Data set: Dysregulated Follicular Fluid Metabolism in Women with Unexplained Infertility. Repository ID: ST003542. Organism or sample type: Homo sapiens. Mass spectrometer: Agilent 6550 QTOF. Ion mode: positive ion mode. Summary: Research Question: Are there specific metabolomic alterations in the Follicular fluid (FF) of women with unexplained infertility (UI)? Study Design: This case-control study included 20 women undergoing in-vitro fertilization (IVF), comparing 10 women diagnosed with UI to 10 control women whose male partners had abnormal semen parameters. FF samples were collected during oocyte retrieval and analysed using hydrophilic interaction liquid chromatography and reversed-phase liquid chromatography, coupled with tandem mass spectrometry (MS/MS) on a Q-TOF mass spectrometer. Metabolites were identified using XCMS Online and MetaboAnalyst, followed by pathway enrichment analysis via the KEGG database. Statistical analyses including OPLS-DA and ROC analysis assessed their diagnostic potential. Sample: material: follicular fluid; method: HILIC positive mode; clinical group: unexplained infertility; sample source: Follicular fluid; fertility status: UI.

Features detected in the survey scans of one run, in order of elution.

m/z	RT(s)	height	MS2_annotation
576.3122	382	6.6e3
322.1766	385	6.5e4
425.2046	385	5.1e4
308.1613	385	4.5e4
539.2836	385	3.0e4
432.1489	385	2.9e4
565.2975	385	1.9e4
496.2416	385	1.8e4
116.0692	385	1.8e4
510.2561	385	1.5e4
608.3382	385	1.5e4
594.3238	385	1.4e4
422.2387	385	1.3e4
493.2754	385	1.1e4
509.3043	385	1.1e4
624.3337	385	1.1e4
410.2405	385	8.9e3
550.3492	385	8.7e3
503.1858	385	8.4e3
578.3832	385	8.0e3
431.1526	385	7.6e3
438.2691	385	7.4e3
679.3745	385	7.2e3
665.3620	385	6.8e3
454.2652	388	2.5e4
610.3163	388	1.8e4
255.1358	388	9.6e3
198.1220	388	8.8e3
143.0799	391	9.7e4
383.2294	391	2.6e4
525.3012	391	1.7e4
324.1922	391	1.6e4
406.1522	391	1.2e4
703.5676	391	1.1e4
653.3616	391	6.9e3
681.3618	391	6.8e3
609.2757	396	7.8e4	C33H41N2O9+
369.2136	396	3.8e4
440.2492	396	3.1e4
596.3376	396	9.0e3
580.3404	396	8.1e3
162.1109	400	5.3e4
298.1775	400	1.8e4
511.2866	400	1.8e4
194.1158	400	1.3e4
582.3244	400	1.0e4
495.2884	400	1.0e4
129.1006	403	1.2e4
132.0757	412	4.3e5
342.1373	412	6.6e3
159.0745	415	1.8e4
365.1026	419	7.8e4
146.0902	419	3.8e4
158.1159	419	2.2e4
129.0643	419	8.6e3
675.1704	423	1.0e4
175.1169	427	2.3e4
258.1080	434	9.1e4	C8H21NO6P+
252.1433	434	5.7e4
130.0482	434	2.3e4
104.1056	434	1.8e4
239.1046	442	1.5e4
159.0736	454	8.8e3
266.1203	466	6.8e4
248.1106	466	4.8e4
234.0940	466	6.9e3
276.0869	466	6.6e3
338.3385	469	1.3e4
471.0882	473	8.7e3
527.1533	473	8.6e3
454.1179	478	2.5e4
455.1152	485	1.2e5
250.9851	517	2.2e4
252.1582	517	1.4e4
124.0378	520	1.1e4
266.1036	559	1.2e4
266.1075	598	1.2e4
263.1034	624	1.7e4
139.0487	669	3.9e4
174.0852	735	8.0e3
152.0554	760	6.6e3
136.0603	778	2.4e4
116.9991	799	3.8e4
136.0107	806	1.3e4
119.0145	813	1.0e4
177.0562	820	1.1e5
161.0440	820	1.2e4
160.0477	824	3.8e4
367.1679	841	6.5e3
137.0251	852	9.4e4
120.0099	852	1.9e4
251.0326	856	1.4e4
330.1454	860	8.7e3
151.0402	863	1.4e4
270.0983	863	7.2e3
217.0482	863	6.9e3
161.0599	866	1.2e4
162.0541	877	9.9e3
327.1720	877	6.6e3
205.0689	881	9.9e3
